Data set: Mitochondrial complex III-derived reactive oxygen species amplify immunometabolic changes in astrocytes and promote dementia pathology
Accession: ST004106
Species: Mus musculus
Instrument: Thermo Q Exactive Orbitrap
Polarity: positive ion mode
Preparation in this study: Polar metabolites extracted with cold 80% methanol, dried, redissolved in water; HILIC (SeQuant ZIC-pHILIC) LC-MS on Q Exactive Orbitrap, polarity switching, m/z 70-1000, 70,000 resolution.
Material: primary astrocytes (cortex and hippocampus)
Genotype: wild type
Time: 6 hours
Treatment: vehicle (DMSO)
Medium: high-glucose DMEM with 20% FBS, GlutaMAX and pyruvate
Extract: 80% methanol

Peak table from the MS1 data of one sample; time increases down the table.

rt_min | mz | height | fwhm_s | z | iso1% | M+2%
10.74 | 111.044 | 4.7e4 | 14 | - | - | -
10.76 | 198.965 | 1.8e5 | 15 | - | - | -
10.76 | 143.081 | 6.3e4 | 21 | - | - | -
10.77 | 87.055 | 1.8e5 | 11 | - | - | -
10.77 | 116.034 | 1.3e5 | 11 | - | - | -
10.77 | 542.068 | 1.3e5 | 12 | - | - | -
10.77 | 157.060 | 7.8e4 | 14 | - | - | -
10.77 | 686.588 | 6.8e4 | 6 | - | - | -
10.77 | 811.102 | 5.9e4 | 7 | - | - | -
10.77 | 150.057 | 5.1e4 | 7 | - | - | -
10.77 | 230.140 | 5.1e4 | 5 | - | - | -
10.79 | 686.095 | 4.3e5 | 11 | 1 | 33 | -
10.79 | 182.081 | 4.0e5 | 5 | - | - | -
10.79 | 76.076 | 3.3e5 | 19 | - | - | -
10.79 | 675.101 | 2.5e5 | 9 | 2 | 68 | -
10.79 | 198.097 | 2.1e5 | 4 | - | - | -
10.79 | 343.546 | 1.4e5 | 11 | - | - | -
10.79 | 137.046 | 1.4e5 | 26 | - | - | -
10.79 | 73.789 | 1.3e5 | 12 | - | - | -
10.79 | 145.061 | 1.3e5 | 14 | - | - | -
10.79 | 141.006 | 1.1e5 | 24 | - | - | -
10.79 | 198.088 | 8.8e4 | 17 | - | - | -
10.79 | 80.948 | 8.7e4 | 12 | - | - | -
10.79 | 546.026 | 8.0e4 | 8 | - | - | -
10.79 | 172.990 | 7.5e4 | 8 | - | - | -
10.79 | 140.081 | 6.2e4 | 9 | - | - | -
10.79 | 153.065 | 5.2e4 | 9 | - | - | -
10.79 | 73.788 | 4.6e4 | 13 | - | - | -
10.81 | 233.113 | 1.9e5 | 11 | - | - | -
10.81 | 210.087 | 1.6e5 | 12 | - | - | -
10.81 | 201.054 | 1.6e5 | 9 | - | - | -
10.81 | 130.060 | 1.3e5 | 11 | - | - | -
10.81 | 392.046 | 1.3e5 | 6 | - | - | -
10.81 | 175.012 | 1.2e5 | 9 | - | - | -
10.81 | 221.038 | 1.2e5 | 6 | - | - | -
10.81 | 221.088 | 1.2e5 | 8 | - | - | -
10.81 | 237.012 | 1.1e5 | 6 | - | - | -
10.81 | 139.086 | 9.8e4 | 26 | - | - | -
10.81 | 325.112 | 8.8e4 | 9 | - | - | -
10.81 | 89.060 | 8.3e4 | 29 | - | - | -
10.81 | 138.068 | 7.6e4 | 13 | - | - | -
10.81 | 142.948 | 6.2e4 | 18 | - | - | -
10.81 | 152.070 | 6.0e4 | 26 | - | - | -
10.81 | 101.034 | 5.9e4 | 7 | - | - | -
10.81 | 186.185 | 4.9e4 | 12 | - | - | -
10.83 | 188.066 | 3.4e5 | 12 | - | - | -
10.83 | 146.045 | 3.2e5 | 12 | - | - | -
10.83 | 155.042 | 3.1e5 | 11 | - | - | -
10.83 | 214.067 | 2.9e5 | 13 | - | - | -
10.83 | 390.050 | 2.5e5 | 8 | 2 | 56 | -
10.83 | 180.061 | 2.2e5 | 9 | - | - | -
10.83 | 462.057 | 2.1e5 | 9 | 2 | 66 | -
10.83 | 463.057 | 1.7e5 | 7 | - | - | -
10.83 | 413.102 | 1.3e5 | 8 | - | - | -
10.83 | 274.008 | 1.2e5 | 9 | - | - | -
10.83 | 363.046 | 1.2e5 | 8 | - | - | -
10.83 | 98.060 | 9.2e4 | 6 | - | - | -
10.83 | 236.049 | 8.6e4 | 7 | - | - | -
10.83 | 396.067 | 8.4e4 | 7 | - | - | -
10.83 | 156.066 | 7.8e4 | 15 | - | - | -
10.83 | 102.091 | 7.5e4 | 8 | - | - | -
10.83 | 149.071 | 6.2e4 | 19 | - | - | -
10.85 | 320.090 | 4.2e5 | 11 | - | - | -
10.85 | 249.095 | 3.8e5 | 11 | - | - | -
10.85 | 195.003 | 3.1e5 | 11 | - | - | -
10.85 | 313.064 | 3.0e5 | 8 | - | - | -
10.85 | 288.105 | 2.3e5 | 12 | - | - | -
10.85 | 246.156 | 2.2e5 | 12 | - | - | -
10.85 | 323.144 | 2.1e5 | 11 | - | - | -
10.85 | 320.036 | 1.9e5 | 9 | - | - | -
10.85 | 335.046 | 1.7e5 | 7 | - | - | -
10.85 | 265.069 | 1.3e5 | 7 | - | - | -
10.85 | 99.055 | 1.2e5 | 24 | - | - | -
10.85 | 166.097 | 1.2e5 | 23 | - | - | -
10.85 | 407.052 | 1.1e5 | 9 | - | - | -
10.85 | 97.039 | 1.0e5 | 34 | - | - | -
10.85 | 266.059 | 1.0e5 | 8 | - | - | -
10.85 | 189.087 | 9.8e4 | 9 | - | - | -
10.85 | 142.050 | 9.2e4 | 19 | - | - | -
10.85 | 141.066 | 7.8e4 | 18 | - | - | -
10.85 | 161.128 | 7.7e4 | 7 | - | - | -
10.85 | 207.081 | 7.3e4 | 19 | - | - | -
10.85 | 134.081 | 6.8e4 | 11 | - | - | -
10.85 | 122.027 | 5.6e4 | 8 | - | - | -
10.87 | 291.118 | 4.2e5 | 11 | - | - | -
10.87 | 360.149 | 3.8e5 | 21 | 1 | 21 | -
10.87 | 289.048 | 2.2e5 | 11 | - | - | -
10.87 | 298.053 | 2.1e5 | 9 | - | - | -
10.87 | 350.101 | 1.9e5 | 9 | - | - | -
10.87 | 204.134 | 1.9e5 | 12 | - | - | -
10.87 | 569.588 | 1.8e5 | 8 | 2 | 49 | -
10.87 | 294.040 | 1.4e5 | 12 | - | - | -
10.87 | 110.060 | 1.4e5 | 43 | - | - | -
10.87 | 558.601 | 1.3e5 | 8 | 2 | 68 | -
10.87 | 119.058 | 1.1e5 | 8 | - | - | -
10.87 | 273.108 | 1.1e5 | 8 | - | - | -
10.87 | 77.036 | 1.0e5 | 9 | - | - | -
10.87 | 181.097 | 9.2e4 | 19 | - | - | -
10.87 | 210.022 | 8.7e4 | 11 | - | - | -
10.87 | 72.081 | 6.9e4 | 17 | - | - | -
10.87 | 172.096 | 6.1e4 | 17 | - | - | -
10.87 | 904.589 | 3.5e4 | 11 | - | - | -
10.89 | 190.107 | 3.9e5 | 18 | - | - | -
10.89 | 214.091 | 3.8e5 | 19 | - | - | -
10.89 | 453.087 | 3.3e5 | 11 | 1 | 35 | -
10.89 | 156.069 | 3.2e5 | 11 | - | - | -
10.89 | 220.063 | 2.3e5 | 11 | - | - | -
10.89 | 391.283 | 2.2e5 | 89 | - | - | -
10.89 | 142.122 | 1.9e5 | 417 | - | - | -
10.89 | 342.072 | 1.8e5 | 8 | - | - | -
10.89 | 263.073 | 1.7e5 | 8 | - | - | -
10.89 | 362.101 | 1.7e5 | 11 | - | - | -
10.89 | 203.051 | 1.5e5 | 11 | - | - | -
10.89 | 156.592 | 1.5e5 | 12 | - | - | -
10.89 | 173.021 | 1.3e5 | 9 | - | - | -
10.89 | 901.147 | 1.2e5 | 7 | - | - | -
10.89 | 568.183 | 1.1e5 | 14 | - | - | -
10.89 | 156.085 | 1.1e5 | 17 | - | - | -
10.89 | 475.068 | 1.1e5 | 7 | - | - | -
10.89 | 217.060 | 1.1e5 | 7 | - | - | -
10.89 | 154.016 | 9.1e4 | 7 | - | - | -
10.89 | 791.126 | 8.6e4 | 8 | - | - | -
10.89 | 253.033 | 8.6e4 | 8 | - | - | -
10.89 | 146.081 | 7.8e4 | 21 | - | - | -
10.89 | 139.050 | 7.7e4 | 15 | - | - | -
10.89 | 185.053 | 7.5e4 | 6 | - | - | -
10.89 | 185.092 | 7.5e4 | 15 | - | - | -
10.89 | 136.075 | 6.1e4 | 9 | - | - | -
10.89 | 322.106 | 5.7e4 | 12 | - | - | -
10.91 | 453.100 | 3.6e5 | 8 | - | - | -
10.91 | 252.107 | 3.3e5 | 21 | - | - | -
10.91 | 147.112 | 3.2e5 | 13 | - | - | -
10.91 | 95.060 | 3.1e5 | 278 | - | - | -
10.91 | 244.077 | 3.0e5 | 9 | - | - | -
10.91 | 365.057 | 2.8e5 | 8 | - | - | -
10.91 | 107.047 | 2.6e5 | 9 | - | - | -
10.91 | 418.192 | 2.5e5 | 8 | - | - | -
10.91 | 205.022 | 1.5e5 | 11 | - | - | -
10.91 | 789.617 | 1.4e5 | 14 | - | - | -
10.91 | 128.032 | 1.4e5 | 7 | - | - | -
10.91 | 879.169 | 1.4e5 | 9 | - | - | -
10.91 | 787.602 | 1.3e5 | 17 | - | - | -
10.91 | 151.024 | 1.2e5 | 6 | - | - | -
10.91 | 771.262 | 1.1e5 | 9 | - | - | -
10.91 | 475.083 | 1.0e5 | 7 | - | - | -
10.91 | 558.130 | 1.0e5 | 5 | - | - | -
10.91 | 288.118 | 1.0e5 | 14 | - | - | -
10.91 | 231.064 | 9.8e4 | 11 | - | - | -
10.91 | 441.051 | 9.5e4 | 9 | - | - | -
10.91 | 228.111 | 9.4e4 | 11 | - | - | -
10.91 | 126.066 | 6.4e4 | 17 | - | - | -
10.91 | 227.004 | 6.4e4 | 8 | - | - | -
10.93 | 448.117 | 4.2e5 | 7 | 1 | 25 | -
10.93 | 272.079 | 3.9e5 | 12 | - | - | -
10.93 | 105.042 | 3.1e5 | 17 | - | - | -
10.93 | 312.177 | 2.8e5 | 11 | - | - | -
10.93 | 470.101 | 2.4e5 | 7 | - | - | -
10.93 | 184.026 | 1.8e5 | 7 | - | - | -
10.93 | 261.144 | 1.8e5 | 12 | - | - | -
10.93 | 345.126 | 1.4e5 | 8 | - | - | -
10.93 | 244.092 | 1.4e5 | 9 | - | - | -
10.93 | 204.086 | 1.3e5 | 24 | - | - | -
10.93 | 294.061 | 1.3e5 | 7 | - | - | -
10.93 | 367.120 | 1.2e5 | 8 | - | - | -
10.93 | 148.096 | 1.1e5 | 31 | - | - | -
10.93 | 492.081 | 1.1e5 | 7 | - | - | -
10.93 | 210.072 | 1.0e5 | 10 | - | - | -
10.93 | 296.070 | 9.3e4 | 11 | - | - | -
10.93 | 82.052 | 8.1e4 | 8 | - | - | -
10.93 | 241.154 | 8.1e4 | 14 | - | - | -
10.93 | 199.107 | 7.0e4 | 17 | - | - | -
10.93 | 277.038 | 6.0e4 | 8 | - | - | -
10.95 | 255.043 | 4.1e5 | 10 | - | - | -
10.95 | 349.117 | 3.9e5 | 15 | - | - | -
10.95 | 188.040 | 3.8e5 | 14 | - | - | -
10.95 | 238.092 | 3.5e5 | 14 | - | - | -
10.95 | 347.084 | 3.4e5 | 10 | - | - | -
10.95 | 381.079 | 3.3e5 | 9 | - | - | -
10.95 | 185.032 | 3.1e5 | 12 | - | - | -
10.95 | 360.086 | 3.0e5 | 8 | 1 | 29 | -
10.95 | 218.150 | 2.4e5 | 12 | - | - | -
10.95 | 732.553 | 2.1e5 | 54 | 1 | 44 | -
10.95 | 146.165 | 2.0e5 | 23 | - | - | -
10.95 | 306.061 | 1.9e5 | 8 | - | - | -
10.95 | 178.058 | 1.8e5 | 14 | - | - | -
10.95 | 782.567 | 1.7e5 | 20 | - | - | -
10.95 | 382.068 | 1.5e5 | 7 | - | - | -
10.95 | 470.085 | 1.5e5 | 6 | - | - | -
10.95 | 179.092 | 1.5e5 | 24 | - | - | -
10.95 | 114.055 | 1.4e5 | 25 | - | - | -
10.95 | 465.116 | 1.1e5 | 5 | - | - | -
10.95 | 151.047 | 1.1e5 | 11 | - | - | -
10.95 | 267.022 | 9.9e4 | 6 | - | - | -
10.95 | 389.177 | 9.8e4 | 8 | - | - | -
10.95 | 340.101 | 7.3e4 | 5 | - | - | -
10.95 | 133.097 | 7.3e4 | 8 | - | - | -
10.95 | 186.185 | 5.4e4 | 11 | - | - | -
10.97 | 170.092 | 3.6e5 | 21 | - | - | -
10.97 | 250.051 | 2.9e5 | 8 | - | - | -
10.97 | 113.071 | 2.2e5 | 12 | - | - | -
10.97 | 385.128 | 1.6e5 | 12 | - | - | -
10.97 | 112.087 | 1.5e5 | 27 | - | - | -
10.97 | 704.577 | 1.4e5 | 20 | - | - | -
10.97 | 378.115 | 1.4e5 | 10 | - | - | -
10.97 | 808.583 | 1.4e5 | 19 | - | - | -
10.97 | 487.098 | 1.1e5 | 6 | - | - | -
10.97 | 247.093 | 1.1e5 | 15 | - | - | -
10.97 | 284.171 | 1.0e5 | 7 | - | - | -
10.97 | 165.113 | 9.1e4 | 25 | - | - | -
10.97 | 130.097 | 8.4e4 | 4 | - | - | -
10.97 | 784.581 | 8.4e4 | 10 | - | - | -
10.97 | 220.081 | 8.3e4 | 7 | - | - | -
10.97 | 401.100 | 7.8e4 | 5 | - | - | -
10.97 | 89.107 | 7.7e4 | 7 | - | - | -
10.97 | 145.097 | 7.5e4 | 21 | - | - | -
10.97 | 111.092 | 7.4e4 | 19 | - | - | -
10.97 | 152.032 | 7.0e4 | 7 | - | - | -
10.97 | 90.091 | 6.9e4 | 17 | - | - | -
10.97 | 257.041 | 6.1e4 | 7 | - | - | -
10.97 | 158.165 | 5.4e4 | 13 | - | - | -
10.97 | 392.287 | 4.7e4 | 7 | - | - | -
10.99 | 340.027 | 3.5e5 | 6 | - | - | -
10.99 | 199.144 | 3.5e5 | 14 | - | - | -
10.99 | 811.602 | 1.8e5 | 56 | 1 | 59 | -
10.99 | 160.060 | 1.5e5 | 15 | - | - | -
10.99 | 177.100 | 1.5e5 | 10 | - | - | -
10.99 | 356.078 | 1.2e5 | 7 | - | - | -
10.99 | 164.066 | 8.9e4 | 31 | - | - | -
10.99 | 836.614 | 6.7e4 | 13 | - | - | -
10.99 | 244.165 | 6.5e4 | 6 | - | - | -
10.99 | 181.162 | 5.8e4 | 7 | - | - | -
11.01 | 260.074 | 4.2e5 | 8 | - | - | -
11.01 | 263.049 | 3.2e5 | 17 | - | - | -
11.01 | 229.067 | 2.5e5 | 17 | - | - | -
11.01 | 290.084 | 1.2e5 | 8 | - | - | -
11.01 | 272.073 | 1.1e5 | 6 | - | - | -
11.01 | 438.110 | 1.1e5 | 7 | - | - | -
11.01 | 115.086 | 1.0e5 | 17 | - | - | -
11.01 | 200.103 | 1.0e5 | 7 | - | - | -
11.01 | 409.061 | 9.9e4 | 5 | - | - | -
11.01 | 783.571 | 9.9e4 | 11 | - | - | -
11.01 | 421.097 | 9.1e4 | 7 | - | - | -
11.01 | 138.068 | 6.9e4 | 5 | - | - | -
11.01 | 746.567 | 6.8e4 | 26 | - | - | -
11.01 | 128.107 | 6.5e4 | 23 | - | - | -
11.01 | 548.171 | 4.7e4 | 10 | - | - | -
11.03 | 421.110 | 1.9e5 | 7 | - | - | -
11.03 | 416.127 | 1.6e5 | 8 | - | - | -
11.05 | 241.129 | 3.8e5 | 13 | - | - | -
11.05 | 352.111 | 3.5e5 | 8 | 1 | 15 | -
11.05 | 98.984 | 1.9e5 | 6 | - | - | -
11.05 | 381.150 | 1.5e5 | 5 | - | - | -
11.05 | 270.148 | 9.3e4 | 19 | - | - | -
11.05 | 514.176 | 8.0e4 | 6 | - | - | -
11.05 | 302.585 | 7.7e4 | 5 | - | - | -
11.05 | 172.116 | 5.6e4 | 10 | - | - | -
11.07 | 222.029 | 4.2e5 | 11 | - | - | -
11.07 | 359.168 | 2.0e5 | 8 | - | - | -
11.07 | 494.150 | 1.5e5 | 6 | - | - | -
11.07 | 347.156 | 1.1e5 | 11 | - | - | -
11.07 | 441.175 | 1.0e5 | 8 | - | - | -
11.07 | 224.576 | 9.2e4 | 7 | - | - | -
11.07 | 405.094 | 5.8e4 | 7 | - | - | -
11.07 | 158.096 | 5.6e4 | 19 | - | - | -
11.09 | 469.656 | 2.8e5 | 7 | 2 | 44 | -
11.09 | 339.142 | 2.0e5 | 8 | - | - | -
11.09 | 283.045 | 1.6e5 | 11 | - | - | -
11.09 | 297.588 | 1.2e5 | 7 | - | - | -
11.09 | 297.581 | 1.1e5 | 8 | - | - | -
11.09 | 335.579 | 1.1e5 | 7 | - | - | -
11.09 | 435.102 | 1.1e5 | 10 | - | - | -
11.09 | 377.150 | 8.4e4 | 11 | - | - | -
11.09 | 168.052 | 7.6e4 | 18 | - | - | -
11.09 | 424.195 | 7.4e4 | 6 | - | - | -
11.09 | 407.096 | 7.3e4 | 7 | - | - | -
11.11 | 215.571 | 3.2e5 | 11 | - | - | -
11.11 | 210.100 | 1.4e5 | 17 | - | - | -
11.11 | 176.139 | 1.3e5 | 20 | - | - | -
11.11 | 287.589 | 1.3e5 | 8 | - | - | -
11.11 | 425.044 | 1.2e5 | 14 | - | - | -
11.11 | 417.112 | 1.1e5 | 5 | - | - | -
11.11 | 358.185 | 1.1e5 | 5 | - | - | -
11.11 | 307.605 | 9.9e4 | 5 | - | - | -
11.13 | 242.126 | 4.3e5 | 12 | - | - | -
11.13 | 247.166 | 4.2e5 | 265 | - | - | -
11.13 | 307.090 | 3.7e5 | 13 | - | - | -
11.13 | 166.026 | 3.4e5 | 14 | - | - | -
11.13 | 451.122 | 1.7e5 | 9 | 2 | 28 | -
11.13 | 91.783 | 1.6e5 | 10 | - | - | -
11.13 | 197.165 | 1.4e5 | 409 | - | - | -
11.13 | 348.599 | 1.3e5 | 5 | - | - | -
11.13 | 532.166 | 1.1e5 | 5 | - | - | -
11.13 | 553.646 | 9.7e4 | 5 | - | - | -
11.13 | 301.151 | 4.2e4 | 10 | - | - | -
11.13 | 136.076 | 4.0e4 | 20 | - | - | -
11.13 | 535.122 | 3.8e4 | 6 | - | - | -
11.15 | 696.194 | 3.8e5 | 9 | 1 | 39 | -
11.15 | 98.984 | 3.0e5 | 12 | - | - | -
11.15 | 194.117 | 2.8e5 | 415 | - | - | -
11.15 | 542.655 | 2.2e5 | 7 | 2 | 44 | -
11.15 | 266.063 | 1.9e5 | 13 | - | - | -
11.15 | 429.181 | 1.5e5 | 8 | - | - | -
11.15 | 514.126 | 1.4e5 | 19 | - | - | -
11.15 | 284.074 | 1.0e5 | 9 | - | - | -
11.17 | 86.096 | 2.0e5 | 32 | - | - | -
11.17 | 389.345 | 1.4e5 | 387 | - | - | -
11.17 | 593.674 | 1.4e5 | 8 | - | - | -
11.17 | 440.132 | 1.1e5 | 8 | - | - | -
11.17 | 604.661 | 1.0e5 | 8 | - | - | -
11.17 | 159.157 | 9.5e4 | 11 | - | - | -
11.17 | 399.074 | 8.7e4 | 13 | - | - | -
11.17 | 163.136 | 5.3e4 | 9 | - | - | -
11.17 | 718.173 | 5.3e4 | 11 | - | - | -
11.19 | 140.011 | 2.0e5 | 15 | - | - | -
11.19 | 433.113 | 1.6e5 | 13 | - | - | -
11.19 | 401.151 | 1.3e5 | 8 | - | - | -
11.19 | 529.112 | 1.2e5 | 6 | - | - | -
11.19 | 943.648 | 1.1e5 | 11 | 1 | 46 | -
11.19 | 685.208 | 8.7e4 | 5 | - | - | -
11.19 | 769.555 | 8.6e4 | 7 | - | - | -
11.19 | 71.072 | 4.6e4 | 17 | - | - | -
11.19 | 80.973 | 4.3e4 | 15 | - | - | -
11.21 | 459.184 | 1.8e5 | 6 | - | - | -
11.21 | 330.060 | 1.7e5 | 8 | - | - | -
11.21 | 88.039 | 1.6e5 | 5 | - | - | -
11.21 | 747.218 | 9.6e4 | 5 | - | - | -
11.21 | 836.614 | 9.2e4 | 11 | - | - | -
11.21 | 336.139 | 8.1e4 | 8 | - | - | -
11.21 | 229.227 | 4.2e4 | 9 | - | - | -
11.23 | 208.075 | 3.6e5 | 83 | - | - | -
11.23 | 798.240 | 2.2e5 | 11 | 1 | 45 | -
11.23 | 334.124 | 1.6e5 | 13 | - | - | -
11.23 | 371.086 | 1.4e5 | 12 | - | - | -
11.23 | 842.189 | 8.2e4 | 12 | - | - | -
11.23 | 165.113 | 7.8e4 | 253 | - | - | -
11.25 | 561.196 | 3.9e5 | 14 | 1 | 31 | -
11.25 | 820.210 | 2.9e5 | 12 | 1 | 46 | 26
11.25 | 366.144 | 1.9e5 | 14 | - | - | -
11.25 | 736.574 | 1.1e5 | 36 | - | - | -
11.25 | 199.180 | 8.7e4 | 7 | - | - | -
11.25 | 515.122 | 8.0e4 | 11 | - | - | -
11.25 | 163.129 | 4.2e4 | 6 | - | - | -
11.27 | 124.024 | 3.0e5 | 95 | 1 | 10 | -
11.27 | 348.070 | 2.6e5 | 25 | - | - | -
11.27 | 77.021 | 2.5e5 | 13 | - | - | -
11.27 | 390.081 | 1.9e5 | 13 | - | - | -
11.27 | 218.113 | 1.0e5 | 12 | - | - | -
11.27 | 463.125 | 9.2e4 | 8 | - | - | -
11.27 | 84.042 | 8.5e4 | 9 | - | - | -
11.27 | 760.637 | 7.6e4 | 12 | - | - | -
11.27 | 122.060 | 3.7e4 | 20 | - | - | -
11.27 | 150.112 | 3.5e4 | 17 | - | - | -
11.27 | 162.020 | 3.4e4 | 8 | - | - | -
11.29 | 233.059 | 4.1e5 | 14 | - | - | -
11.29 | 307.100 | 3.8e5 | 13 | - | - | -
11.29 | 307.082 | 3.7e5 | 14 | - | - | -
11.29 | 326.107 | 2.1e5 | 13 | - | - | -
11.29 | 76.021 | 2.0e5 | 14 | - | - | -
11.29 | 330.061 | 1.8e5 | 5 | - | - | -
11.29 | 291.064 | 1.5e5 | 13 | - | - | -
11.29 | 922.257 | 1.3e5 | 7 | - | - | -
11.29 | 275.111 | 1.2e5 | 13 | - | - | -
11.29 | 306.075 | 1.0e5 | 25 | - | - | -
11.29 | 758.567 | 8.7e4 | 26 | - | - | -
11.29 | 76.020 | 7.4e4 | 13 | - | - | -
11.29 | 288.118 | 7.3e4 | 13 | - | - | -
11.29 | 142.032 | 7.1e4 | 15 | - | - | -
11.29 | 393.068 | 6.4e4 | 9 | - | - | -
11.29 | 173.092 | 6.0e4 | 9 | - | - | -
11.31 | 944.228 | 1.1e5 | 7 | - | - | -
11.31 | 251.050 | 8.4e4 | 8 | - | - | -
11.31 | 386.112 | 8.1e4 | 8 | - | - | -
11.31 | 290.079 | 7.4e4 | 11 | - | - | -
11.31 | 235.074 | 6.1e4 | 11 | - | - | -
11.33 | 489.195 | 2.8e5 | 11 | 1 | 25 | -
11.33 | 519.178 | 2.5e5 | 15 | - | - | -
11.33 | 162.022 | 1.7e5 | 13 | - | - | -
11.33 | 366.096 | 1.5e5 | 15 | - | - | -
11.33 | 635.194 | 1.4e5 | 8 | - | - | -
11.33 | 638.144 | 1.2e5 | 11 | - | - | -
11.33 | 386.068 | 9.4e4 | 8 | - | - | -
11.33 | 432.173 | 9.0e4 | 8 | - | - | -
11.33 | 511.177 | 8.9e4 | 8 | - | - | -
11.33 | 659.126 | 8.7e4 | 11 | - | - | -
11.33 | 405.197 | 7.0e4 | 9 | - | - | -
11.33 | 838.628 | 6.7e4 | 13 | - | - | -
11.33 | 230.139 | 6.0e4 | 17 | - | - | -
11.33 | 120.055 | 5.7e4 | 200 | - | - | -
11.33 | 329.064 | 5.0e4 | 5 | - | - | -
11.35 | 613.212 | 4.0e5 | 8 | 1 | 22 | -
11.35 | 274.103 | 1.1e5 | 15 | - | - | -
11.35 | 768.552 | 9.5e4 | 102 | - | - | -
11.35 | 224.088 | 8.4e4 | 9 | - | - | -
11.35 | 112.050 | 8.3e4 | 7 | - | - | -
11.35 | 126.066 | 7.6e4 | 7 | - | - | -
11.35 | 557.131 | 6.4e4 | 11 | - | - | -
11.35 | 535.106 | 6.3e4 | 20 | - | - | -
11.35 | 135.055 | 5.7e4 | 11 | - | - | -
11.37 | 329.091 | 4.2e5 | 12 | 1 | 17 | -
11.37 | 183.061 | 4.0e5 | 87 | - | - | -
